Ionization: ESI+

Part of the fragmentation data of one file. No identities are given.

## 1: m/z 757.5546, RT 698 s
Major (over 25%): 184.0730 | Minor (up to 5%): 86.0963, 124.9996, 185.0764

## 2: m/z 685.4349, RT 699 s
Major (over 25%): 685.4357 | Minor (up to 5%): 184.0737

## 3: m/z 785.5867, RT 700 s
Major (over 25%): 184.0731 | Minor (up to 5%): 86.0963, 185.0764, 124.9997

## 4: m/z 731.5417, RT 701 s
Major (over 25%): 184.0733 | Moderate (5 to 25%): 185.0767 | Minor (up to 5%): 86.0964, 124.9999, 186.0775

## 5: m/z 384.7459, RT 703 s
Major (over 25%): 375.2669, 375.7686, 337.2051 | Moderate (5 to 25%): 262.2531, 198.9680, 319.1946, 86.0965, 258.0417, 216.9787, 184.0732, 240.0307, 369.2671 | Minor (up to 5%): 263.2561, 253.1571, 262.1627, 354.7353, 369.7682, 104.1071, 252.1356, 266.1650, 243.1306, 93.0699, 338.2083, 180.9573, 95.0855, 376.2708, 280.1629, 79.0542, 320.1980, 351.2216, 190.9626, 91.0542

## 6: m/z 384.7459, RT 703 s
Major (over 25%): 375.2669, 375.7686, 337.2051 | Moderate (5 to 25%): 262.2531, 198.9680, 319.1946, 86.0965, 258.0417, 216.9787, 184.0732, 240.0307, 369.2671 | Minor (up to 5%): 263.2561, 253.1571, 262.1627, 354.7353, 369.7682, 104.1071, 252.1356, 266.1650, 243.1306, 93.0699, 338.2083, 180.9573, 95.0855, 376.2708, 280.1629, 79.0542, 320.1980, 351.2216, 190.9626, 91.0542

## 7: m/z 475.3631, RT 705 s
Major (over 25%): 184.0734 | Moderate (5 to 25%): 282.2793, 300.2901, 363.1727 | Minor (up to 5%): 270.2800, 86.0965, 347.2435, 264.2693, 307.1094, 95.0856

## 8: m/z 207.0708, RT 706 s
Major (over 25%): 119.0189, 137.0294 | Moderate (5 to 25%): 150.9686, 101.0084, 179.0400, 132.9581, 133.0344, 151.0450 | Minor (up to 5%): 161.0293, 142.0349, 161.0405

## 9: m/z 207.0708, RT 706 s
Major (over 25%): 119.0189, 137.0294 | Moderate (5 to 25%): 150.9686, 101.0084, 179.0400, 132.9581, 133.0344, 151.0450 | Minor (up to 5%): 161.0293, 142.0349, 161.0405

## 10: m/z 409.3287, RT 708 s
Major (over 25%): 409.3291, 343.1947 | Moderate (5 to 25%): 86.0964, 317.1790, 337.2060 | Minor (up to 5%): 361.2054, 319.1947, 341.1801, 344.1989, 163.0160, 335.1541, 124.9999, 335.1898, 224.2391, 302.3307, 274.7898, 262.8729, 160.8995

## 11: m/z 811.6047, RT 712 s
Major (over 25%): 184.0735 | Moderate (5 to 25%): 185.0770 | Minor (up to 5%): 86.0965, 125.0000

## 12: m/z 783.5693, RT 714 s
Major (over 25%): 184.0731 | Minor (up to 5%): 86.0963, 185.0764, 124.9997

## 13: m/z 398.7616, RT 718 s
Major (over 25%): 337.2052, 319.1944 | Moderate (5 to 25%): 86.0965, 355.2155, 389.2823 | Minor (up to 5%): 351.2208, 338.2091, 313.2052, 331.2160, 163.0155, 360.2215, 124.9998, 389.7846, 184.0733

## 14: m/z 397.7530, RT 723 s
Major (over 25%): 337.2045, 319.1940 | Moderate (5 to 25%): 86.0963, 338.2077, 351.2198, 355.2148, 360.2206 | Minor (up to 5%): 311.1890, 163.0152, 345.2095, 313.2044, 124.9998, 331.2157, 181.0260, 320.1962, 329.1995, 198.9681, 216.9782, 184.0726, 293.1778, 377.9949

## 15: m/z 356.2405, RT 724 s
Major (over 25%): 356.2408, 347.2357 | Moderate (5 to 25%): 262.2532, 198.9685, 347.7372 | Minor (up to 5%): 258.0415, 86.0963, 240.0308, 216.9788, 330.1368, 218.8705, 195.8771, 184.0733, 177.0850, 81.0471

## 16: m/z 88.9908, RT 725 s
Major (over 25%): 89.1155, 89.0791, 88.1746, 89.3751

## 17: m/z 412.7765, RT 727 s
Major (over 25%): 337.2046, 319.1940 | Moderate (5 to 25%): 338.2078, 86.0964, 345.2094, 355.2150, 351.2209 | Minor (up to 5%): 320.1971, 341.2359, 346.2137, 359.2465, 339.2198, 163.0152, 360.2200, 124.9996, 364.2230, 184.0733

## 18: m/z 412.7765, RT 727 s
Major (over 25%): 337.2046, 319.1940 | Moderate (5 to 25%): 338.2078, 86.0964, 345.2094, 355.2150, 351.2209 | Minor (up to 5%): 320.1971, 341.2359, 346.2137, 359.2465, 339.2198, 163.0152, 360.2200, 124.9996, 364.2230, 184.0733

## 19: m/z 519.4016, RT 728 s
Major (over 25%): 239.1620 | Moderate (5 to 25%): 303.2299, 519.4022, 240.1652 | Minor (up to 5%): 184.0735

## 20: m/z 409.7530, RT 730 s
Major (over 25%): 341.1785 | Moderate (5 to 25%): 342.1817, 86.0964, 359.1891 | Minor (up to 5%): 163.0153, 337.2045, 124.9997, 343.1858, 181.0258, 184.0732, 313.2054, 319.1946

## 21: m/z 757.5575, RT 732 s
Major (over 25%): 184.0735 | Minor (up to 5%): 86.0965, 185.0768, 124.9999

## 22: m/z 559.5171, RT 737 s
Major (over 25%): 559.5176

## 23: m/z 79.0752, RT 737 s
Major (over 25%): 79.0212

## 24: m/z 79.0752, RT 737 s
Major (over 25%): 79.0212

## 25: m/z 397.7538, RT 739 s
Major (over 25%): 337.2055, 319.1948 | Moderate (5 to 25%): 86.0965, 351.2211, 338.2083, 311.1899, 163.0155, 355.2168 | Minor (up to 5%): 331.2159, 360.2209, 184.0734, 313.2051, 125.0000, 181.0263, 320.1980, 293.1793, 258.0412

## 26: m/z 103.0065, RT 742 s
Major (over 25%): 88.9909 | Moderate (5 to 25%): 90.0600, 75.0997, 79.9432

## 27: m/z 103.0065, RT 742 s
Major (over 25%): 88.9909 | Moderate (5 to 25%): 90.0600, 75.0997, 79.9432

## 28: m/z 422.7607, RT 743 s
Major (over 25%): 343.1936 | Moderate (5 to 25%): 337.2042, 86.0963, 361.2041, 344.1972, 319.1939, 369.2089 | Minor (up to 5%): 367.1933, 338.2072, 384.2192, 283.1429, 362.2083, 198.9679, 124.9995, 181.0256, 320.1981

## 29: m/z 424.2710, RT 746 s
Major (over 25%): 86.0965, 343.1943, 124.9999, 163.0155 | Moderate (5 to 25%): 184.0734, 98.9842, 361.2045, 198.9682, 344.1976, 141.0222, 146.9966, 211.0644, 216.9786, 136.9996, 201.0437, 123.0118 | Minor (up to 5%): 183.0331, 155.0379, 128.9858, 229.0750, 92.9859, 95.0856, 189.0436, 87.0998, 137.0273, 341.2367, 171.0331, 85.1012, 169.0536, 97.9676, 104.1070, 105.0013, 223.0643, 193.0535, 369.2093, 181.0535

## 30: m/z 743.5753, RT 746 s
Major (over 25%): 184.0731 | Minor (up to 5%): 185.0766, 86.0963, 124.9996

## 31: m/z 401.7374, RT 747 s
Major (over 25%): 367.1938 | Moderate (5 to 25%): 368.1970, 325.2007 | Minor (up to 5%): 385.2046, 199.9940, 387.7493, 185.9014, 313.3020, 289.7678, 81.0698, 82.8948, 87.0440

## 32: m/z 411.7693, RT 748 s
Major (over 25%): 337.2052, 319.1945 | Moderate (5 to 25%): 339.2210, 86.0965, 338.2084, 320.1978, 351.2208 | Minor (up to 5%): 360.2214, 321.2102, 340.2243, 163.0155, 355.2155, 124.9999, 357.2314, 271.1433, 184.0732, 258.0410, 322.2142

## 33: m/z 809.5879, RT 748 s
Major (over 25%): 184.0734 | Minor (up to 5%): 86.0965, 124.9998

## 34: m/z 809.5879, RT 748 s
Major (over 25%): 184.0734 | Minor (up to 5%): 86.0965, 124.9998

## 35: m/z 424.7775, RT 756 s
Major (over 25%): 343.1948 | Moderate (5 to 25%): 344.1982, 361.2052, 86.0965 | Minor (up to 5%): 362.2088, 163.0156, 341.2373, 124.9999, 283.1437, 384.2213, 181.0259, 416.3064, 375.2207, 345.2014

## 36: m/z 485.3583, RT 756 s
Major (over 25%): 485.3593 | Minor (up to 5%): 480.8101, 82.0774, 150.1904, 100.9639, 341.0550, 205.1380, 113.8399, 81.9901, 298.7184, 322.8509, 197.2060, 183.1341

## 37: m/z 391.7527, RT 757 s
Major (over 25%): 337.2046, 319.1935 | Moderate (5 to 25%): 149.0232, 86.0964, 338.2077, 355.2149, 320.1972 | Minor (up to 5%): 351.2209, 167.0338, 323.1891, 317.2006, 360.2206, 260.1491, 275.7171, 298.3701, 292.7292, 242.1437

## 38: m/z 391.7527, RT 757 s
Major (over 25%): 337.2046, 319.1935 | Moderate (5 to 25%): 149.0232, 86.0964, 338.2077, 355.2149, 320.1972 | Minor (up to 5%): 351.2209, 167.0338, 323.1891, 317.2006, 360.2206, 260.1491, 275.7171, 298.3701, 292.7292, 242.1437

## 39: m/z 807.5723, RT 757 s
Major (over 25%): 184.0735, 86.0965, 125.0000 | Moderate (5 to 25%): 98.9843 | Minor (up to 5%): 104.1071, 87.0999, 185.0769

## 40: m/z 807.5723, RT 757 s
Major (over 25%): 184.0735, 86.0965, 125.0000 | Moderate (5 to 25%): 98.9843 | Minor (up to 5%): 104.1071, 87.0999, 185.0769
